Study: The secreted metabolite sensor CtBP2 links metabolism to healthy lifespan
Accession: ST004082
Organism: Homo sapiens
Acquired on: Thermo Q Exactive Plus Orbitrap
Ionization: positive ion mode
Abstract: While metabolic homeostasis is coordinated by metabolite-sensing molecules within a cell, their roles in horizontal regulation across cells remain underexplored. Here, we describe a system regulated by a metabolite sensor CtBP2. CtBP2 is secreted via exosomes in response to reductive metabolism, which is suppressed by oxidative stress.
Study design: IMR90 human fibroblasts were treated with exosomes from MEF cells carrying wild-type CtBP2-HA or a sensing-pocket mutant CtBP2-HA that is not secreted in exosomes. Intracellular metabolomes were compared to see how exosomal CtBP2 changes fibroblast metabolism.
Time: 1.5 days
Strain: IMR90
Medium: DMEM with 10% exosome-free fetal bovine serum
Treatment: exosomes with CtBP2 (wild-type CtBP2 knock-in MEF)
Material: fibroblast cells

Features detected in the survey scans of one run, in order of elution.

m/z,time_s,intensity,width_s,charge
227.113,397,1.3e4,3,-
167.013,398,3.1e4,21,-
221.685,398,1.6e4,3,2
219.626,398,1.6e4,4,-
538.781,398,1.3e4,3,-
176.128,398,1.2e4,4,-
323.217,399,2.3e4,3,1
279.191,399,1.9e4,3,-
753.894,399,4.9e4,5,1
503.267,399,4.2e4,4,-
503.044,399,2.8e4,5,3
162.110,399,2.6e4,2,-
647.199,399,2.5e4,5,-
141.091,399,1.4e4,4,-
754.229,400,1.4e5,4,3
646.770,400,1.4e5,4,-
565.924,400,1.3e5,4,-
150.969,400,1.3e5,27,1
646.483,400,1.2e5,4,1
754.062,400,1.2e5,4,3
566.049,400,1.2e5,4,-
565.799,400,1.1e5,3,2
646.913,400,1.0e5,4,-
647.056,400,5.9e4,4,-
168.979,400,3.8e4,19,-
164.116,400,1.4e4,4,-
131.573,400,8.7e4,3,-
566.175,400,8.4e4,4,-
756.894,400,7.9e4,4,-
648.911,400,7.5e4,4,-
649.055,400,7.0e4,4,-
567.923,400,6.1e4,5,2
568.049,400,5.9e4,4,-
565.673,400,5.6e4,4,-
262.139,400,5.4e4,3,1
646.340,400,5.4e4,4,1
648.768,400,5.3e4,5,-
566.425,400,4.3e4,3,-
649.198,400,4.2e4,4,-
568.174,400,3.5e4,5,-
503.155,400,3.5e4,5,3
649.341,400,3.3e4,3,-
648.625,400,2.9e4,4,1
504.933,400,2.1e4,4,-
504.821,400,1.9e4,3,3
108.571,400,1.9e4,3,-
505.044,400,1.7e4,5,-
649.484,400,1.4e4,4,-
502.933,400,1.3e4,5,-
756.727,401,5.9e4,4,3
567.798,401,5.4e4,4,2
757.229,401,4.3e4,4,-
567.673,401,2.7e4,4,-
181.987,401,2.9e4,22,-
756.560,401,2.7e4,5,1
147.113,401,2.6e4,4,-
137.029,401,2.3e4,4,-
106.050,401,1.2e4,4,-
236.642,402,2.4e4,3,2
490.213,402,1.9e4,3,2
327.144,402,1.5e4,4,3
476.526,402,1.4e4,4,-
161.092,402,1.2e4,3,-
454.203,402,2.3e4,3,1
241.128,402,1.7e4,3,-
667.086,402,1.4e4,6,-
146.117,402,1.2e4,3,-
69.113,403,3.8e4,5,-
248.113,403,2.0e4,3,2
524.957,403,1.6e4,3,3
138.581,403,1.3e4,3,-
660.916,403,9.4e4,4,-
578.427,403,6.7e4,4,-
661.345,403,2.2e4,5,-
771.066,404,1.4e5,4,-
660.772,404,1.2e5,4,-
660.629,404,9.1e4,4,1
770.398,404,7.3e4,4,1
661.059,404,7.2e4,4,-
578.301,404,6.7e4,4,-
578.176,404,6.4e4,4,2
661.202,404,4.8e4,4,-
660.486,404,4.0e4,3,1
140.143,404,3.7e4,3,-
172.097,404,1.5e4,3,-
232.621,404,1.4e4,3,-
464.234,404,1.3e4,3,1
230.660,404,1.3e4,3,-
578.552,404,4.3e4,4,-
663.344,404,3.1e4,4,-
580.426,404,3.1e4,4,-
514.269,404,1.3e4,3,-
514.158,404,1.3e4,3,3
171.084,405,9.5e4,3,1
773.398,405,8.7e4,4,-
773.231,405,6.9e4,5,3
773.732,405,5.8e4,4,-
662.914,405,3.9e4,4,-
580.301,405,3.1e4,4,2
580.176,405,3.0e4,3,2
287.160,405,2.7e4,3,-
578.051,405,2.5e4,4,-
580.552,405,2.0e4,4,-
152.070,405,1.8e4,3,-
578.803,405,1.6e4,4,-
662.771,405,1.5e4,4,1
157.086,405,1.2e4,10,-
154.086,405,7.7e4,3,-
663.057,405,4.6e4,4,-
663.201,405,4.3e4,4,-
133.061,405,4.1e4,3,-
773.063,405,2.8e4,4,1
663.486,405,1.7e4,5,-
248.647,405,1.7e4,3,-
663.630,405,1.7e4,3,-
290.145,406,7.4e4,3,1
122.574,406,2.3e4,3,-
238.147,406,1.8e4,3,-
146.078,406,1.5e4,3,-
271.103,406,6.0e4,3,1
136.055,406,2.2e4,3,-
146.117,406,1.9e4,3,-
681.638,406,1.8e4,6,-
247.140,406,1.6e4,3,-
273.119,406,1.3e4,3,-
113.060,406,1.2e4,27,-
156.138,406,1.2e4,3,-
794.411,407,4.9e4,5,-
680.925,407,2.7e4,4,-
681.210,407,2.4e4,5,-
160.133,407,2.3e4,3,-
596.060,407,1.9e4,5,-
595.935,407,1.5e4,4,-
145.049,407,1.3e4,2,-
794.077,407,1.2e4,5,-
91.039,408,4.0e4,5,-
681.068,408,3.5e4,4,-
794.244,408,2.9e4,5,3
681.353,408,2.5e4,6,-
85.028,408,2.1e4,3,-
594.434,408,2.1e4,4,-
649.313,408,2.0e4,3,-
326.157,408,1.7e4,3,-
680.781,408,1.4e4,4,-
97.028,408,1.3e4,4,-
220.597,408,9.5e4,3,2
146.154,408,3.9e4,3,-
440.187,408,3.9e4,3,1
596.311,408,2.2e4,6,-
594.309,408,2.2e4,3,2
596.186,408,2.1e4,5,-
681.496,408,1.8e4,7,-
246.624,408,1.6e4,3,-
659.985,409,8.3e4,9,-
677.637,409,4.3e4,4,-
677.350,409,3.9e4,4,-
790.575,409,3.5e4,4,-
679.066,409,3.2e4,4,1
677.207,409,2.9e4,2,1
592.808,409,2.5e4,4,2
679.352,409,2.2e4,3,1
679.637,409,2.2e4,6,-
789.907,409,2.1e4,3,1
683.353,409,1.7e4,4,-
678.067,409,1.6e4,3,-
141.091,409,1.5e4,10,-
598.185,409,1.3e4,4,-
790.241,409,6.0e4,4,-
677.494,409,4.7e4,4,-
593.059,409,4.2e4,4,1
790.075,409,4.1e4,4,3
792.075,409,3.9e4,4,3
677.780,409,3.7e4,4,1
592.934,409,3.5e4,4,-
791.908,409,3.1e4,4,3
594.933,409,3.0e4,2,-
678.922,409,2.9e4,4,-
679.922,409,2.7e4,5,-
593.184,409,2.2e4,4,1
796.910,409,2.0e4,5,3
795.077,409,2.0e4,6,-
677.923,409,1.9e4,4,-
280.175,409,1.7e4,5,-
683.496,409,1.5e4,3,-
594.560,409,1.4e4,3,-
683.640,409,1.3e4,5,-
528.941,409,1.3e4,4,1
598.311,409,1.2e4,3,-
130.159,410,9.4e4,3,1
794.744,410,3.4e4,7,-
794.910,410,2.8e4,6,-
797.077,410,2.3e4,5,2
679.495,410,2.0e4,5,-
218.138,410,1.4e4,16,-
544.234,410,1.0e5,3,1
309.165,410,1.0e5,3,1
69.113,410,3.0e4,4,-
158.117,410,2.7e4,7,-
797.411,410,1.6e4,6,-
791.741,410,1.4e4,5,-
280.201,411,4.7e4,3,2
382.181,411,4.7e4,3,1
145.049,411,2.1e4,4,-
193.068,412,1.2e5,2,2
259.201,412,6.6e4,3,1
750.086,412,4.5e4,3,1
385.128,412,3.5e4,3,-
150.055,412,2.6e4,3,-
83.060,412,2.2e4,3,-
237.103,412,1.7e4,3,-
274.650,412,1.2e4,3,2
282.100,413,3.7e4,3,1
69.113,413,3.5e4,3,-
164.984,414,2.9e4,20,-
141.091,414,1.3e4,7,-
172.169,414,5.4e4,3,-
819.421,414,1.4e4,3,-
300.198,415,1.9e4,4,2
128.717,415,3.5e4,3,-
619.697,415,1.6e4,2,-
249.155,416,8.4e4,4,1
617.948,416,7.6e4,4,2
90.055,416,6.8e4,3,-
618.073,416,6.1e4,4,-
618.199,416,5.5e4,4,-
617.823,416,5.0e4,4,2
394.216,416,4.3e4,3,1
170.032,416,3.9e4,2,-
621.068,416,3.8e4,3,1
525.285,416,3.4e4,2,-
617.698,416,2.6e4,4,-
708.940,416,2.2e4,2,-
154.059,416,2.2e4,3,-
114.066,416,1.8e4,3,-
264.143,416,1.7e4,3,-
180.102,416,1.7e4,3,-
72.055,416,1.6e4,3,-
284.649,416,1.4e4,3,-
549.288,416,1.4e4,4,3
699.792,416,1.3e4,3,-
823.427,416,1.5e5,4,3
823.595,416,1.4e5,5,3
827.755,416,1.2e5,3,1
706.225,416,1.1e5,5,-
621.444,416,1.1e5,3,-
710.364,416,1.1e5,3,-
705.939,416,1.1e5,4,1
706.082,416,1.0e5,5,-
826.093,416,1.0e5,3,2
706.369,416,9.4e4,4,-
710.507,416,9.4e4,3,-
621.569,416,9.1e4,3,-
708.367,416,8.6e4,3,-
826.260,416,8.5e4,4,3
708.510,416,8.2e4,3,-
621.193,416,7.9e4,3,2
826.427,416,7.4e4,5,-
706.512,416,7.3e4,4,-
61.028,416,5.7e4,15,-
705.796,416,5.2e4,2,1
826.762,416,5.0e4,3,-
620.073,416,4.9e4,2,-
823.260,416,4.9e4,5,1
706.655,416,4.7e4,2,-
619.822,416,4.7e4,3,2
708.654,416,4.2e4,4,-
623.443,416,4.2e4,4,-
620.198,416,4.1e4,3,-
619.948,416,3.6e4,4,-
621.945,416,3.1e4,2,-
102.091,416,2.2e4,3,-
549.511,416,2.1e4,4,-
135.568,416,1.9e4,4,-
551.176,416,1.8e4,3,-
679.923,416,1.3e4,3,-
619.317,416,1.3e4,4,-
822.086,416,1.2e4,3,1
825.582,416,1.2e4,2,3
703.504,416,1.2e4,3,1
830.587,417,1.1e5,5,3
621.319,417,8.8e4,4,2
712.362,417,7.7e4,4,-
712.649,417,7.0e4,4,-
709.648,417,6.6e4,3,1
712.075,417,6.4e4,4,1
708.224,417,5.6e4,4,-
830.419,417,4.5e4,4,1
708.797,417,3.5e4,3,-
708.081,417,3.2e4,3,1
623.192,417,2.9e4,6,-
552.395,417,2.7e4,2,-
549.399,417,2.6e4,4,-
551.287,417,2.1e4,4,-
293.191,417,2.1e4,4,-
552.283,417,1.6e4,3,3
827.096,417,1.5e4,3,-
549.177,417,1.3e4,4,-
543.561,417,1.2e4,2,-
681.210,417,1.2e4,4,-
830.754,417,1.2e5,5,3
712.219,417,7.7e4,5,-
712.505,417,5.7e4,4,-
623.568,417,2.9e4,4,-
712.792,417,2.0e4,4,-
158.092,417,1.2e4,3,-
552.729,417,1.2e4,3,-
623.317,418,5.2e4,4,-
381.162,418,4.2e4,4,3
69.113,418,2.1e4,2,-
623.693,418,2.0e4,5,-
558.250,418,1.6e4,3,-
571.240,418,1.4e4,3,2
711.932,419,2.6e4,5,1
137.029,419,2.3e4,3,1
175.119,419,1.8e4,3,-
104.107,419,1.5e4,3,-
376.490,419,1.4e4,3,3
119.019,419,1.3e4,5,-
111.011,419,1.3e4,8,-
659.985,419,9.0e4,5,1
194.117,420,2.6e4,6,1
558.318,420,6.0e4,4,-
743.086,420,4.1e4,4,3
69.113,421,3.9e4,4,-
446.455,421,2.5e4,4,-
292.636,421,1.9e4,3,-
446.254,421,1.9e4,4,-
400.169,421,1.5e4,3,3
186.149,421,1.3e4,2,-
218.139,421,1.3e4,6,-
446.656,422,1.4e4,4,-
644.011,422,1.2e4,5,-
160.084,422,5.7e4,3,2
204.122,422,4.3e4,3,-
168.979,422,3.9e4,6,-
136.953,422,1.4e4,8,-
157.086,422,1.2e4,6,-
180.979,422,1.2e4,7,-
90.055,423,1.2e5,2,-
287.626,423,7.0e4,3,2
301.131,423,3.1e4,3,2
288.118,423,1.6e4,2,-
293.644,424,7.2e4,3,2
188.164,424,4.1e4,3,-
92.014,425,5.0e4,2,-
88.157,425,4.8e4,2,-
112.037,425,3.4e4,5,-
322.068,425,2.0e4,4,-
128.011,426,3.2e4,4,-
321.147,426,2.8e4,4,2
278.159,426,3.3e4,5,1
290.159,426,3.0e4,4,1
294.191,426,2.6e4,5,-
304.175,426,2.6e4,4,-
264.144,426,2.5e4,5,-
248.149,426,2.1e4,5,-
88.158,426,2.0e4,3,-
201.084,426,2.0e4,4,-
276.144,426,1.8e4,5,-
492.280,426,1.6e4,3,-
260.149,426,1.5e4,5,-
273.217,426,1.4e4,4,-
480.331,426,1.4e4,5,1
320.169,426,1.2e4,3,-
371.113,426,1.2e4,3,-
667.087,427,2.0e4,7,-
224.149,427,1.2e4,5,-
132.077,427,1.4e5,6,-
294.634,427,1.4e4,5,-
206.175,428,3.7e4,4,-
141.091,428,1.2e4,4,-
184.169,429,7.8e4,3,1
69.113,429,4.5e4,7,-
308.139,429,4.8e4,3,2
659.985,430,7.9e4,4,1
175.119,430,1.3e4,3,-
325.173,430,1.2e5,4,2
220.146,430,4.2e4,3,1
168.979,430,3.2e4,7,-
174.087,430,1.8e4,3,-
194.117,430,1.6e4,9,1
300.652,431,1.1e5,4,2
141.091,431,1.5e4,5,-
164.566,431,1.4e4,3,-
322.155,432,6.3e4,3,2
157.086,432,1.3e4,6,-
189.123,432,1.3e4,3,-
317.644,432,1.6e4,3,-
320.167,433,6.2e4,3,2
316.136,433,3.3e4,4,2
77.023,433,1.6e4,43,-
328.164,433,1.9e4,4,2
136.953,433,1.7e4,3,-
85.064,433,1.3e4,2,-
161.092,434,7.0e4,3,1
87.080,434,3.8e4,75,-
102.091,434,3.4e4,2,-
62.060,434,1.5e4,3,-
111.011,434,1.5e4,44,-
191.048,434,5.2e4,3,-
